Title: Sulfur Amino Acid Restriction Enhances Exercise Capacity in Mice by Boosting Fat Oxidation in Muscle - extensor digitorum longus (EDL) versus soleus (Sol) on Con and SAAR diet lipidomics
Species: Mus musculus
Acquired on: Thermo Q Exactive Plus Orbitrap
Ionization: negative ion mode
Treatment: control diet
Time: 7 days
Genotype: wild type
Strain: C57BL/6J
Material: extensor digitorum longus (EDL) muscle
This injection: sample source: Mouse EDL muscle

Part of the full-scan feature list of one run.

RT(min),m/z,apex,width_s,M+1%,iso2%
9.45,701.427,2.4e5,8,49,-
9.45,263.202,1.9e5,10,-,-
9.45,433.317,1.9e5,7,-,-
9.45,449.193,1.4e5,6,-,-
9.45,606.342,1.2e5,13,-,-
9.45,235.170,1.1e5,10,-,-
9.48,237.165,9.3e5,8,21,-
9.48,273.186,5.0e5,10,23,-
9.48,737.404,4.5e5,11,40,37
9.48,239.181,4.1e5,10,28,-
9.48,313.275,2.6e5,15,-,-
9.48,253.160,2.2e5,8,-,-
9.48,425.327,2.1e5,11,-,-
9.48,239.144,1.8e5,7,-,-
9.48,203.144,1.4e5,7,-,-
9.50,695.312,6.1e5,10,41,-
9.50,220.147,4.8e5,14,-,-
9.50,764.423,4.0e5,11,47,-
9.50,397.369,3.5e5,13,21,-
9.50,369.301,2.9e5,11,-,-
9.50,514.375,2.7e5,8,-,-
9.50,715.442,2.5e5,7,-,-
9.50,251.202,2.1e5,30,-,-
9.50,349.275,2.0e5,20,-,-
9.50,769.415,1.9e5,7,-,-
9.50,535.437,1.7e5,25,-,-
9.50,545.210,1.7e5,6,-,-
9.50,689.381,1.7e5,7,-,-
9.50,411.215,1.5e5,15,-,-
9.50,732.446,1.1e5,8,-,-
9.50,583.458,1.1e5,28,-,-
9.52,935.499,7.3e5,7,52,-
9.52,975.547,2.4e5,18,-,-
9.52,585.395,2.3e5,6,-,-
9.52,273.134,2.2e5,11,-,-
9.52,487.356,2.1e5,8,-,-
9.52,678.981,2.1e5,151,-,-
9.52,823.440,2.0e5,7,-,-
9.52,553.447,2.0e5,25,-,-
9.52,597.452,1.9e5,6,-,-
9.52,717.611,1.9e5,8,-,-
9.52,474.082,1.8e5,11,-,-
9.52,671.415,1.7e5,10,-,-
9.52,463.306,1.7e5,11,-,-
9.52,257.140,1.6e5,8,-,-
9.52,383.354,1.5e5,7,-,-
9.52,904.512,1.4e5,10,-,-
9.52,551.432,1.3e5,20,-,-
9.55,703.396,1.0e6,8,37,-
9.55,611.411,6.2e5,7,-,-
9.55,724.275,6.2e5,8,53,67
9.55,886.508,4.3e5,44,78,-
9.55,439.196,3.7e5,10,-,-
9.55,847.484,3.7e5,7,-,-
9.55,937.565,3.6e5,7,-,-
9.55,377.214,3.4e5,10,-,-
9.55,285.243,3.0e5,11,-,-
9.55,779.623,3.0e5,8,-,-
9.55,477.082,3.0e5,10,-,-
9.55,679.351,2.8e5,8,-,-
9.55,637.367,2.7e5,7,51,-
9.55,479.283,2.7e5,10,-,-
9.55,675.390,2.5e5,8,62,-
9.55,641.318,2.4e5,7,-,-
9.55,393.338,2.1e5,15,-,-
9.55,955.538,2.0e5,7,-,-
9.55,481.390,2.0e5,21,-,-
9.55,567.463,1.8e5,28,-,-
9.55,977.562,1.8e5,21,-,-
9.55,521.327,1.8e5,10,-,-
9.55,484.124,1.8e5,6,-,-
9.55,215.092,1.7e5,34,-,-
9.55,399.127,1.7e5,7,-,-
9.57,463.283,9.9e5,11,26,29
9.57,727.515,9.7e5,8,40,-
9.57,528.182,8.0e5,10,43,-
9.57,462.040,7.7e5,10,19,29
9.57,437.236,7.3e5,11,29,-
9.57,460.043,6.9e5,10,30,-
9.57,393.205,6.2e5,11,35,-
9.57,300.042,6.1e5,7,-,-
9.57,463.208,6.1e5,13,31,-
9.57,999.813,5.9e5,10,-,-
9.57,624.500,5.4e5,8,65,-
9.57,435.177,4.2e5,8,-,-
9.57,431.329,3.3e5,8,-,-
9.57,339.254,3.1e5,15,-,-
9.57,433.331,3.0e5,11,-,-
9.57,641.406,2.9e5,7,-,-
9.57,542.406,2.7e5,11,-,-
9.57,850.459,2.6e5,8,-,-
9.57,341.198,2.6e5,10,-,-
9.57,515.387,2.5e5,14,-,-
9.57,703.494,2.1e5,7,-,-
9.57,471.083,2.0e5,8,-,-
9.57,284.177,2.0e5,10,-,-
9.57,475.082,1.9e5,10,-,-
9.57,955.582,1.9e5,7,84,-
9.57,473.166,1.9e5,8,-,-
9.57,476.082,1.8e5,7,-,-
9.57,298.707,1.8e5,8,-,-
9.57,361.275,1.7e5,35,-,-
9.57,439.163,1.7e5,10,-,-
9.57,369.160,1.7e5,7,-,-
9.57,363.291,1.6e5,20,-,-
9.57,481.243,1.6e5,8,-,-
9.57,347.259,1.5e5,42,-,-
9.57,868.498,1.5e5,11,42,-
9.57,979.843,1.5e5,7,52,-
9.57,853.507,1.5e5,29,-,-
9.57,906.568,1.4e5,22,-,-
9.59,389.291,5.2e5,17,26,-
9.59,510.424,3.2e5,17,-,-
9.59,384.312,3.2e5,11,-,-
9.59,681.401,3.1e5,10,65,-
9.59,236.105,2.8e5,32,-,-
9.59,705.496,1.7e5,8,-,-
9.59,488.359,1.4e5,13,-,-
9.59,715.396,1.2e5,7,-,-
9.59,241.108,1.2e5,13,-,-
9.59,363.215,1.1e5,7,-,-
9.62,490.302,5.2e5,14,29,-
9.62,539.431,4.2e5,15,36,-
9.62,637.505,1.2e5,11,-,-
9.62,243.124,1.1e5,22,-,-
9.62,528.390,1.1e5,20,-,-
9.64,239.202,5.4e5,18,-,-
9.64,957.597,2.9e5,8,73,-
9.64,265.217,1.5e5,17,-,-
9.64,609.474,1.5e5,24,-,-
9.64,387.290,1.5e5,8,-,-
9.64,565.448,1.2e5,62,-,-
9.64,677.985,9.9e4,34,-,-
9.66,509.421,7.6e5,18,-,-
9.66,826.488,6.5e5,24,41,-
9.66,971.613,3.8e5,6,90,-
9.66,904.556,3.7e5,32,52,-
9.66,647.409,3.6e5,7,-,-
9.66,596.393,3.3e5,8,43,-
9.66,717.412,2.9e5,7,-,-
9.66,572.417,2.9e5,14,-,-
9.66,638.515,2.3e5,6,56,-
9.66,793.634,2.2e5,6,-,-
9.66,738.292,1.7e5,7,-,-
9.66,231.087,1.6e5,14,-,-
9.66,719.511,1.5e5,8,-,-
9.66,457.317,1.3e5,10,-,-
9.66,490.098,1.3e5,6,-,-
9.66,769.453,1.3e5,10,-,-
9.66,612.449,1.2e5,15,-,-
9.66,373.239,1.2e5,8,-,-
9.66,831.490,1.2e5,10,-,-
9.66,211.134,1.1e5,10,-,-
9.66,978.566,1.1e5,15,-,-
9.66,281.176,1.0e5,21,-,-
9.66,325.165,9.9e4,41,-,-
9.69,451.252,7.2e5,10,28,-
9.69,741.531,6.3e5,8,56,-
9.69,542.197,6.2e5,10,41,-
9.69,731.427,5.9e5,8,40,-
9.69,449.192,4.3e5,8,-,-
9.69,979.614,3.8e5,6,67,-
9.69,465.304,3.4e5,15,43,-
9.69,391.230,2.5e5,10,-,-
9.69,427.307,2.2e5,17,-,-
9.69,707.382,1.9e5,7,-,-
9.69,491.097,1.8e5,10,-,-
9.69,375.291,1.7e5,24,-,-
9.69,655.334,1.6e5,6,-,-
9.69,377.231,1.4e5,8,-,-
9.69,425.231,1.3e5,15,-,-
9.69,595.458,1.3e5,61,-,-
9.69,557.348,1.2e5,8,-,-
9.69,495.259,1.2e5,10,-,-
9.69,515.301,1.1e5,8,-,-
9.69,888.521,1.1e5,55,-,-
9.69,487.392,1.1e5,8,-,-
9.71,985.629,6.5e5,7,62,-
9.71,477.224,5.9e5,20,-,-
9.71,481.426,5.8e5,11,42,-
9.71,465.395,3.5e5,18,27,-
9.71,752.307,3.2e5,8,-,-
9.71,511.437,2.8e5,20,37,-
9.71,493.298,2.8e5,21,33,-
9.71,469.353,2.7e5,10,-,-
9.71,754.305,2.6e5,7,-,-
9.71,453.212,2.2e5,8,-,-
9.71,689.406,2.2e5,7,-,-
9.71,765.641,2.0e5,7,-,-
9.71,544.421,1.7e5,11,-,-
9.71,585.343,1.5e5,7,-,-
9.71,423.222,1.3e5,22,-,-
9.71,834.464,1.3e5,7,-,-
9.71,485.099,1.1e5,7,-,-
9.71,493.281,1.1e5,10,-,-
9.71,495.182,1.0e5,13,-,-
9.73,611.469,5.4e5,7,29,-
9.73,474.059,5.4e5,18,31,104
9.73,923.378,4.6e5,7,68,62
9.73,633.450,4.0e5,8,46,-
